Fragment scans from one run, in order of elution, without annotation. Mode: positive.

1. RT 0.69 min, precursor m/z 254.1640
97.0704 24
98.0550 18
99.0675 32
122.0999 36
125.0729 129
139.0216 22
154.0707 37
166.1340 19
167.1179 251
168.1153 32
179.1378 19
193.0903 34
194.1240 56
194.2128 19
195.1126 999
196.1180 107
197.1133 19
212.1399 20
216.9386 18
234.9474 34
236.9447 17
254.1622 61

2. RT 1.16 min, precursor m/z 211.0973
74.0198 137
121.0713 152
127.0845 127
139.0817 101
142.9876 218
167.9629 101
168.0661 700
183.0945 380
184.0941 127
192.0747 127
196.0619 999
209.1058 142

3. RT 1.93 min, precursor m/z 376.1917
86.0940 120
125.0696 91
135.0893 113
153.1001 356
155.0800 141
181.0976 729
183.0826 120
211.1386 110
217.0919 141
218.0822 89
227.1389 143
229.1550 584
239.1369 446
240.1437 258
245.1023 171
267.1338 110
268.1411 84
294.1783 258
312.1921 999
313.1902 108
326.0568 84
341.1556 127

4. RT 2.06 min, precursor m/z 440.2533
70.0621 70
116.0744 70
117.0723 65
156.1029 75
167.0842 275
167.1544 160
181.0970 121
183.1471 178
184.1508 139
195.0786 216
196.0609 340
211.1440 258
212.1061 999
213.1051 153
220.1389 66
229.1570 121
264.1352 78
296.1380 71
308.1570 73
310.1358 202
327.1653 549
343.1955 65

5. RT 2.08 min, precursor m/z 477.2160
150.0599 194
151.0628 288
153.1072 153
157.0960 368
168.0680 305
197.1342 166
201.1278 114
213.1254 125
214.0518 524
221.1063 114
226.1218 232
229.1573 999
230.1498 219
237.1138 225
243.1467 139
249.0904 132
253.1063 146
312.1922 194
346.2014 125
349.7327 156
377.7112 146
378.1220 493

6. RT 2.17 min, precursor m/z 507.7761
110.0701 312
155.0918 100
159.0914 105
191.0841 187
208.1054 155
213.1196 106
217.1180 999
223.1131 121
235.1233 134
237.1155 237
266.1261 460
286.1451 179
302.1628 113
314.1705 961
315.1692 173
328.1844 214
345.1688 343
346.1593 216
363.1785 393
473.2180 152
474.2072 352
491.2346 243

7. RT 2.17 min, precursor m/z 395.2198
70.0649 357
86.0916 136
110.0717 999
130.0477 112
155.0961 495
168.0974 177
176.0799 161
181.0969 112
211.1386 123
217.1159 696
221.0987 168
229.1550 138
249.0970 211
266.1247 764
267.1316 127
300.1440 239
302.1585 330
322.1634 121
328.1459 127
335.1777 112
345.1702 123
363.1779 95

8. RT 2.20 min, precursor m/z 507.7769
110.0708 278
155.0918 157
191.0844 135
199.1118 105
217.1181 999
235.1232 135
237.1164 170
266.1244 216
286.1442 106
300.1478 129
314.1722 651
315.1737 93
328.1792 109
328.6845 99
345.1677 183
346.1519 249
363.1759 280
364.1881 94
473.2261 95
474.2107 280
475.2099 119
491.2389 128

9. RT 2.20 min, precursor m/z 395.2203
70.0654 249
110.0713 819
155.0932 523
176.0812 161
181.0939 85
203.1032 100
217.1217 585
221.1048 117
229.1589 73
238.1238 82
248.1115 122
249.1005 421
266.1249 999
267.1180 79
296.1653 70
300.1580 99
314.1772 93
322.1712 122
328.1397 170
345.1605 103
363.1780 140
393.1949 91

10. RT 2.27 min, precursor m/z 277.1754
70.0644 452
84.0439 361
86.0953 330
98.0571 133
115.0859 134
130.0489 172
137.0731 148
142.1126 82
147.0768 296
169.1332 452
170.1431 93
181.1017 104
183.1473 999
184.1550 142
193.1382 70
197.1309 113
198.1270 75
211.1450 352
212.1466 105
227.1000 163
244.1314 135
264.2058 106

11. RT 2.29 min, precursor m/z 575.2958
120.0804 337
195.1131 191
198.1248 161
213.1583 132
216.1002 300
217.1317 964
218.1362 298
226.1206 591
234.1089 145
244.1242 265
245.1293 819
246.1346 130
266.1017 117
328.2245 126
331.1626 999
332.1699 137
342.1796 130
428.2179 919
429.2109 159
530.2950 143
531.2995 124
559.2897 135

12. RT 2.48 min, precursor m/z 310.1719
70.0643 739
84.0804 189
101.1055 62
104.0537 222
120.0801 374
121.0824 87
125.0758 110
129.1014 127
130.0843 385
132.0835 93
147.1112 509
153.0981 108
209.1264 104
217.1327 570
218.1359 74
226.1582 212
227.1392 201
228.1240 80
244.1660 999
245.1677 237
246.1687 98
300.1747 172

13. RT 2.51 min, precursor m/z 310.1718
69.9695 44
70.0649 270
84.0787 198
104.0519 168
109.0689 41
120.0794 433
125.0662 40
128.0708 40
129.1008 120
130.0864 207
147.1133 443
148.1109 71
153.1044 46
181.0961 141
209.1361 47
217.1340 444
218.1362 97
226.1551 172
227.1396 106
244.1669 999
245.1558 89
300.1699 243

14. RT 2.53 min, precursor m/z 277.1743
70.0646 311
71.0614 140
86.0933 302
98.0602 298
104.0555 120
122.0569 224
125.0658 123
150.0543 169
166.1175 172
167.0824 999
168.1115 120
183.1451 256
184.1146 328
195.0732 367
199.1257 126
211.1440 246
212.1003 519
220.1496 133
229.1579 185
239.1444 120
262.1599 162
263.1406 169

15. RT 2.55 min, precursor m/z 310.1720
70.0648 515
84.0794 309
104.0517 161
105.0568 41
110.0698 62
116.0675 90
120.0801 456
125.0736 50
129.1021 171
130.0872 238
147.1113 793
148.1155 96
153.1006 61
203.1143 89
209.1284 46
217.1345 738
218.1439 67
226.1529 204
227.1397 64
244.1677 999
245.1666 147
300.1706 133

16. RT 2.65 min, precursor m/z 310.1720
70.0648 247
71.0666 86
84.0798 368
98.0586 90
104.0516 79
120.0797 640
121.0780 83
130.0854 139
147.1112 558
169.0969 74
184.1456 72
217.1309 356
218.1320 160
226.1535 220
227.1337 79
244.1664 999
245.1631 127
256.1261 79
273.1394 74
300.1636 139
301.1599 92
304.1761 83

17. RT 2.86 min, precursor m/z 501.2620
115.0845 105
136.0780 229
155.0825 209
183.1006 115
183.1498 249
184.0815 181
213.0899 448
217.1370 197
229.0971 277
230.1142 999
231.1186 173
240.1701 214
245.1277 227
252.1366 237
261.1211 224
262.1259 109
302.1468 114
337.2203 309
338.2243 156
365.2057 144
371.2133 129
399.2041 136

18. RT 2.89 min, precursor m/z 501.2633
70.0663 197
120.0815 102
127.0867 97
133.0583 82
136.0760 235
155.0815 178
183.1502 218
204.1437 98
213.0870 454
217.1348 113
230.1143 999
231.1161 167
233.1266 164
240.1682 113
245.1310 126
252.1349 205
261.1226 258
269.1695 82
301.1926 124
337.2239 497
365.2175 115
399.1968 101

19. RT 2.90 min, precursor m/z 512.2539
119.0510 224
136.0744 999
137.0750 154
155.0853 185
183.1439 181
215.1401 216
217.1387 316
230.1161 459
233.1266 424
244.1148 231
245.1291 251
252.1281 204
273.1329 201
285.1308 204
309.1667 143
359.2082 297
373.2171 212
385.6810 150
387.2092 228
419.7232 166
467.7471 150
506.2816 266

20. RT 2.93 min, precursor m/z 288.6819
70.0655 160
110.0703 673
116.0709 131
123.0570 137
166.1256 63
167.1541 84
175.0998 71
176.0880 68
177.9198 60
178.1323 999
184.0766 60
185.0724 89
206.1290 66
223.1576 513
224.1511 103
229.1742 79
233.1042 63
251.1523 134
252.1433 82
256.0652 76
258.0068 76
270.1870 121

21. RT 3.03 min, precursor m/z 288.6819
70.0616 107
93.0460 54
95.0588 268
110.0703 999
111.0736 105
116.0692 137
159.0713 63
175.0616 75
178.1325 198
179.1415 54
184.1200 61
185.0813 83
187.0899 65
198.1645 73
217.1170 67
219.1316 89
220.1423 67
223.1558 638
224.1592 79
234.1196 113
251.1526 59
256.1165 75

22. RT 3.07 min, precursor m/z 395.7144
70.0612 805
91.0546 152
120.0804 446
127.0887 197
136.0739 743
155.0789 339
188.1111 169
197.1249 128
199.1256 225
209.1148 131
217.1360 999
218.1421 190
229.1557 377
233.1263 418
245.1268 384
246.1371 169
261.1298 277
262.1288 200
290.1228 138
302.1495 218
318.1426 332
390.1887 145

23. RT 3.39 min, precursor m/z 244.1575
119.0527 185
130.0693 136
143.0788 214
147.0709 136
158.0518 193
159.0656 999
161.0710 221
170.0923 200
172.0793 628
173.0982 171
179.1205 178
184.0740 100
185.0614 214
186.0575 178
201.0731 157
212.1025 350
226.1308 214
237.0327 150

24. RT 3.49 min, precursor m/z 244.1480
116.0470 395
132.0397 229
154.0641 191
158.0598 484
159.0688 999
160.0699 293
162.0545 993
169.0801 172
172.0729 611
173.0832 185
174.0742 185
175.0590 764
183.0723 229
184.0770 446
185.0784 356
186.0518 172
196.0848 172
197.0851 299
198.1020 229
212.0994 267
242.0051 191
242.1508 255

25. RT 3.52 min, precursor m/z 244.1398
93.0687 154
120.0849 133
132.0401 154
144.0419 133
146.0639 197
158.0589 506
159.0665 870
160.0734 193
162.0530 999
170.0933 167
171.0840 146
172.0795 407
174.0565 214
175.0667 424
176.0721 339
183.0758 150
184.0922 150
186.0580 159
196.0725 159
198.0966 193
212.1041 253
216.1142 137

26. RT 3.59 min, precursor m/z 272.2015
107.0877 65
110.0697 67
130.0621 65
154.0549 65
159.0664 542
168.0785 98
172.0744 220
173.0732 67
175.0616 48
183.1009 59
184.0750 163
185.0743 233
186.0828 124
188.0676 54
198.0895 87
199.0898 83
200.1074 46
201.1095 52
207.0462 94
257.1683 54
270.1807 481
272.2001 999

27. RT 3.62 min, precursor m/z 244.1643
117.0585 69
133.0524 60
145.0564 50
146.0592 76
147.0636 45
154.0710 88
158.0522 67
159.0682 420
163.0595 36
168.0871 50
172.0764 153
173.0871 36
174.0476 41
176.0885 52
183.0667 84
184.0754 170
186.0863 41
199.0991 38
201.0737 41
212.1073 36
242.1515 83
244.1673 999

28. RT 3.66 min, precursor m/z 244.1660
95.0527 67
120.0356 93
145.0529 107
146.0568 293
147.0621 216
152.9494 56
159.0677 999
160.0698 59
171.0750 56
172.0745 394
173.0817 107
174.0648 88
175.0626 410
176.0630 147
184.0741 346
186.0675 67
190.0924 56
198.0806 83
211.9730 80
212.1087 72
217.1359 72
242.1546 258

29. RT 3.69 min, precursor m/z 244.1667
140.0456 57
144.0414 38
146.0601 75
147.0714 107
158.9537 21
159.0670 396
160.0675 46
172.0768 272
173.0835 87
174.0558 57
175.0609 174
184.0732 101
185.0814 98
186.0833 107
188.0790 52
198.0929 38
199.0899 38
200.0676 54
201.0918 41
204.1036 29
242.1549 271
244.1704 999

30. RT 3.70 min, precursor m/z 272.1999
130.0622 58
158.0641 54
159.0686 368
160.0779 57
162.0516 38
167.0472 55
168.0929 42
172.0779 362
173.0826 134
174.0979 49
175.0579 145
184.0745 287
185.0779 93
186.0799 124
188.0648 97
198.0906 41
199.1135 44
200.0919 42
212.1122 38
230.1749 52
270.1841 406
272.1997 999

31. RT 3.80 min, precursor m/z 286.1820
120.0425 133
132.0396 156
144.0413 148
146.0602 261
158.0553 215
159.0663 480
172.0764 277
175.0623 347
176.0713 133
178.1581 133
183.0816 133
184.0744 667
185.0813 320
186.0593 285
197.0982 121
198.0888 421
199.1015 195
202.1141 222
213.1158 133
241.1357 137
270.1815 999
286.1837 859

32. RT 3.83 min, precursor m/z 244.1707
92.0626 32
109.0756 25
110.0764 31
145.0506 21
146.0570 27
154.0707 26
158.0505 37
159.0670 366
160.0745 131
168.1033 22
172.0738 151
173.0798 46
175.0611 134
184.0723 141
185.0856 95
186.0843 42
187.0646 48
209.0965 31
215.1211 27
231.0362 22
242.1479 65
244.1717 999

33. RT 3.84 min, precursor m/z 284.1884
158.0606 387
159.0688 563
160.0777 190
162.0496 345
171.0582 218
172.0750 633
174.0605 246
175.0578 218
176.0544 246
180.0774 436
183.0663 239
184.0794 999
185.0900 401
186.0707 267
188.0709 387
198.0882 865
201.0733 176
202.0894 500
212.1072 211
214.0846 225
222.0758 190
254.1617 176

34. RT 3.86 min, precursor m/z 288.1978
146.0602 40
158.0597 57
159.0683 440
160.0735 76
161.0759 33
162.0574 51
168.0785 39
172.0744 204
175.0622 90
176.0713 55
183.0694 41
184.0736 93
185.0787 34
188.0721 59
189.0742 35
198.0890 134
199.0954 52
270.1865 999
271.1905 245
272.1870 33
286.1796 239
288.1952 519

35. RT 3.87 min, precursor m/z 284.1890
116.0537 198
154.0628 198
156.0789 493
158.0575 335
159.0693 630
170.0650 240
172.0745 691
174.0593 192
175.0616 260
176.0713 212
183.0712 253
184.0720 746
185.0840 212
186.0551 712
189.0829 198
198.0916 999
199.1061 274
201.0824 226
202.0908 472
213.1158 240
224.1132 274
226.1216 205

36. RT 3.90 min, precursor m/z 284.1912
132.0539 183
141.8538 136
146.0623 244
158.0553 394
159.0685 281
160.0711 136
162.0554 225
172.0776 385
174.0469 155
175.0614 267
176.0675 235
183.0685 394
184.0776 999
185.0844 253
186.0615 417
188.0759 352
196.0662 155
198.0963 460
210.0835 145
212.1066 150
240.1461 244
270.1827 160

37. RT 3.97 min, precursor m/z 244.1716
130.0632 23
146.0604 14
156.0792 13
158.0644 20
159.0674 519
160.0714 91
161.0801 13
167.0764 9
168.0829 15
172.0774 270
173.0805 58
175.0672 9
184.0767 192
185.0834 118
186.0724 38
187.0797 6
198.0930 8
200.1095 8
202.0871 11
242.0831 6
242.1557 157
244.1705 999

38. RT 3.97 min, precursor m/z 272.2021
130.0671 14
156.8764 13
158.0564 24
159.0682 309
160.0737 64
161.0714 23
168.0820 22
172.0765 165
173.0784 42
174.0559 14
175.0588 37
183.0666 13
184.0759 274
185.0830 167
186.0872 50
187.0973 17
198.0905 68
199.0903 14
200.1089 20
226.1218 19
270.1863 450
272.2012 999

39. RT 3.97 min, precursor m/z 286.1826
146.0594 125
147.0698 70
156.0837 50
158.0663 91
159.0677 410
160.0754 172
162.0529 143
172.0733 112
174.0545 134
175.0632 137
176.0696 103
183.0686 179
184.0759 440
185.0837 191
186.0547 220
188.0678 90
196.0813 55
198.0880 351
199.0967 83
200.1020 162
270.1833 96
286.1829 999

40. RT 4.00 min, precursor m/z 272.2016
113.9418 15
130.0648 24
146.0632 23
158.0560 16
159.0676 435
160.0704 73
162.0594 24
168.0812 46
172.0757 284
173.0781 39
174.0834 15
175.0649 93
184.0758 437
185.0827 297
186.0892 113
187.0924 37
188.0709 29
198.0921 23
199.1007 38
200.0706 24
270.1874 561
272.2009 999

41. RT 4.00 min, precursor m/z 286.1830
144.0415 68
146.0577 165
156.0830 72
158.0599 144
159.0686 298
160.0733 166
162.0559 82
172.0759 129
174.0511 101
175.0647 132
176.0640 112
183.0678 172
184.0749 261
185.0784 61
186.0812 121
188.0670 121
198.0926 369
199.0943 77
202.0831 82
212.1031 124
240.1390 93
286.1838 999

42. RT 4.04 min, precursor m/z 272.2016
146.0667 12
156.0789 19
157.0838 10
158.0600 27
159.0676 236
160.0700 43
168.0771 15
169.0794 37
172.0747 223
173.0763 56
174.0473 11
175.0649 49
184.0757 216
185.0815 192
186.0853 42
187.0986 13
188.0700 34
198.0897 48
202.0902 14
212.1120 12
270.1850 420
272.2012 999

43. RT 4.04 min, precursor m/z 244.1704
110.9744 58
131.0745 65
138.0613 88
158.0634 75
159.0678 455
160.0616 96
163.1488 98
172.0730 224
173.9380 50
175.0602 332
181.0968 55
184.0768 148
185.9408 55
186.0555 252
189.0742 70
199.0988 93
201.0733 60
202.0869 116
213.0414 70
242.1621 58
244.1711 999

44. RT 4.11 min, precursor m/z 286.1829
146.0629 58
147.0665 63
158.0590 121
159.0666 422
160.0730 72
162.0565 163
171.0582 80
172.0817 221
175.0614 280
176.0667 75
183.0680 82
184.0762 240
185.0817 61
186.0647 90
188.0701 131
198.0909 259
199.0954 91
200.0732 60
212.1038 144
240.1401 87
284.1999 56
286.1798 999

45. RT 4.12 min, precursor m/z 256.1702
144.0489 58
146.0570 164
147.0710 128
158.0599 70
159.0656 480
162.0550 94
168.0812 124
172.0763 368
173.0815 100
175.0629 525
184.0754 334
185.0847 58
186.0580 999
188.0675 154
189.0741 70
198.0949 156
198.9255 60
199.0931 86
201.0733 62
226.0256 84
240.1342 114
256.1708 90

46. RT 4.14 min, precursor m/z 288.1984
130.0645 29
146.0611 64
147.0696 41
158.0602 91
159.0669 240
160.0731 92
162.0555 135
172.0745 102
173.0784 47
175.0613 239
176.0712 32
183.0711 75
184.0751 203
185.0804 35
186.0576 104
188.0724 76
189.0753 87
198.0910 152
202.0882 78
214.0887 42
286.1806 374
288.1959 999

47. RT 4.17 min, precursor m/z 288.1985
146.0566 41
147.0598 46
158.0560 94
159.0673 348
160.0727 80
162.0555 130
172.0763 211
174.0545 73
175.0648 252
176.0690 84
183.0763 64
184.0758 233
185.0795 88
188.0754 59
192.0659 43
198.0923 246
199.0929 47
202.0902 40
212.1053 61
270.1857 76
286.1803 516
288.1965 999

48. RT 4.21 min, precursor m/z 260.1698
130.0641 10
133.0513 11
146.0604 84
147.0676 86
148.0710 10
162.0556 9
174.0546 8
175.0645 669
176.0673 63
186.0570 8
188.0718 92
189.0771 29
202.0860 9
260.1681 999

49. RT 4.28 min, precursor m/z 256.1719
117.0515 38
128.0564 35
130.0695 34
145.0564 40
146.0592 42
147.0634 61
156.0869 38
159.0661 315
160.0698 45
168.0829 58
172.0765 191
175.0630 310
176.0681 44
178.0476 35
184.0761 559
185.0820 322
186.0560 999
188.0654 72
189.0785 33
200.0714 64
216.9199 35
256.1714 283

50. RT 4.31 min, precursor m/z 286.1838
146.0579 76
158.0593 129
159.0669 479
160.0748 142
162.0543 127
172.0746 249
174.0592 56
175.0604 213
176.0714 81
183.0696 72
184.0750 401
185.0818 162
186.0598 218
188.0700 151
198.0909 388
199.0930 114
200.0908 56
212.1081 50
226.1211 69
240.1414 69
284.1991 78
286.1810 999

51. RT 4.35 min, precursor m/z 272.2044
130.0648 7
145.0522 8
158.0588 8
159.0686 322
160.0719 57
161.0792 10
162.0552 7
168.0819 36
169.0887 6
172.0758 204
173.0814 40
175.0640 29
183.0678 11
184.0760 323
185.0831 180
186.0895 73
187.0914 6
188.0735 8
198.0904 27
199.0970 7
270.1870 406
272.2028 999

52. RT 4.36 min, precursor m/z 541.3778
136.0912 28
145.0529 29
159.0714 34
160.0698 35
172.0518 31
184.0682 25
188.1289 34
200.9740 31
211.1478 40
260.1618 29
270.1873 999
271.1889 94
272.2000 774
273.2004 123
274.1815 28
284.2078 39
286.1797 102
301.2160 35
352.1205 33
357.1981 47
422.3255 36
434.9277 47

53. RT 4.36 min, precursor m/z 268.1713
145.0550 39
158.0622 23
159.0676 289
160.0746 38
168.0824 104
172.0763 230
173.0803 17
183.0682 32
184.0765 999
185.0833 620
186.0914 139
198.0907 73
199.0947 14
200.1093 10
212.1033 13
213.1130 11
214.1099 11

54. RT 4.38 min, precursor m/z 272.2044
130.0640 13
145.0538 13
146.0589 8
158.0588 11
159.0689 368
160.0720 56
162.0578 7
168.0818 39
169.0851 6
172.0759 199
173.0819 57
175.0614 19
184.0761 303
185.0831 155
186.0900 61
187.0948 7
188.0745 6
198.0927 32
200.1029 8
270.1876 434
272.2029 999

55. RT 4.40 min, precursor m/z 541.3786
159.0616 15
173.0816 19
184.0681 14
185.0845 71
186.0886 28
250.0830 18
258.1505 17
268.1696 19
269.2039 17
269.8841 15
270.1857 999
271.1906 200
272.0403 17
272.2023 846
272.3166 18
273.2015 107
274.1904 20
275.1875 20
286.1841 47
287.1899 15
526.2370 14

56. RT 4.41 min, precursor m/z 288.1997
130.0634 32
146.0594 51
158.0581 69
159.0679 309
160.0728 39
162.0546 119
172.0759 103
174.0554 23
175.0629 145
176.0659 37
183.0664 75
184.0740 170
185.0792 39
186.0837 122
188.0706 38
198.0913 135
199.0940 26
212.1084 38
226.1235 26
240.1364 35
286.1812 259
288.1961 999

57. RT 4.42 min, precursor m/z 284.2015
146.0584 157
158.0588 244
159.0667 583
160.0761 104
162.0560 160
172.0731 239
174.0567 74
175.0631 275
176.0682 83
183.0691 249
184.0753 999
185.0846 212
186.0564 458
188.0708 118
196.0765 77
198.0923 933
199.0927 137
202.0837 164
212.1099 170
226.1242 184
240.1409 82
284.1995 272

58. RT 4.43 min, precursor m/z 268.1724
156.0798 12
158.0574 20
159.0678 220
160.0705 26
168.0801 112
172.0747 156
173.0807 33
183.0718 17
184.0761 999
185.0831 414
186.0914 119
198.0903 70
199.0979 34
200.1094 12

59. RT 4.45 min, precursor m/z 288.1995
130.0640 26
146.0602 43
147.0660 20
156.0795 22
158.0600 69
159.0687 291
160.0711 54
162.0545 72
172.0759 106
173.0789 26
175.0633 137
176.0668 26
183.0662 28
184.0754 118
186.0853 103
188.0706 51
198.0902 99
199.0960 23
212.1068 21
270.1859 22
286.1821 214
288.1976 999

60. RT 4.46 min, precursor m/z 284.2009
146.0581 346
156.0775 176
158.0580 293
159.0684 476
160.0744 215
162.0537 268
172.0729 340
174.0545 202
175.0616 323
176.0705 169
183.0698 154
184.0753 999
185.0810 180
186.0631 113
188.0726 345
198.0903 837
199.0990 204
200.0750 146
202.0898 146
212.1059 135
268.1753 120
284.1974 214

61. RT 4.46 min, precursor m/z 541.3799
109.1022 16
159.0681 16
183.0576 17
185.0812 33
186.0972 21
217.1263 13
268.8317 10
270.1015 40
270.1854 999
271.1893 219
272.2006 624
273.2058 88
274.0888 18
274.1829 23
311.1306 24
383.1434 17
385.2423 18
401.1670 24
493.7950 20
508.0319 12
538.3541 17

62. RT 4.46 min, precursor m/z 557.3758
144.0871 25
159.0746 30
162.0596 25
184.0767 22
185.0866 24
198.0959 41
199.1796 33
200.0983 33
207.0277 24
260.1615 23
270.1858 999
271.1881 163
272.2005 403
273.1997 97
284.1944 24
285.1949 25
286.1813 359
287.1860 178
288.1986 245
289.1984 73
424.8176 26
540.5303 38

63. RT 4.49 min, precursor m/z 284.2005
146.0619 232
156.0808 112
158.0615 402
159.0687 553
160.0738 115
162.0545 281
172.0765 374
174.0564 230
175.0600 448
176.0734 139
183.0665 349
184.0772 948
185.0840 231
186.0584 488
188.0719 179
198.0922 999
199.0984 110
202.0896 175
212.1081 204
226.1222 164
240.1441 135
284.2028 259

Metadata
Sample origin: Pseudomonas aeruginosa
MS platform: microTOF LC
Strain: PA14
Extract: ethyl acetate/methanol
Genotype: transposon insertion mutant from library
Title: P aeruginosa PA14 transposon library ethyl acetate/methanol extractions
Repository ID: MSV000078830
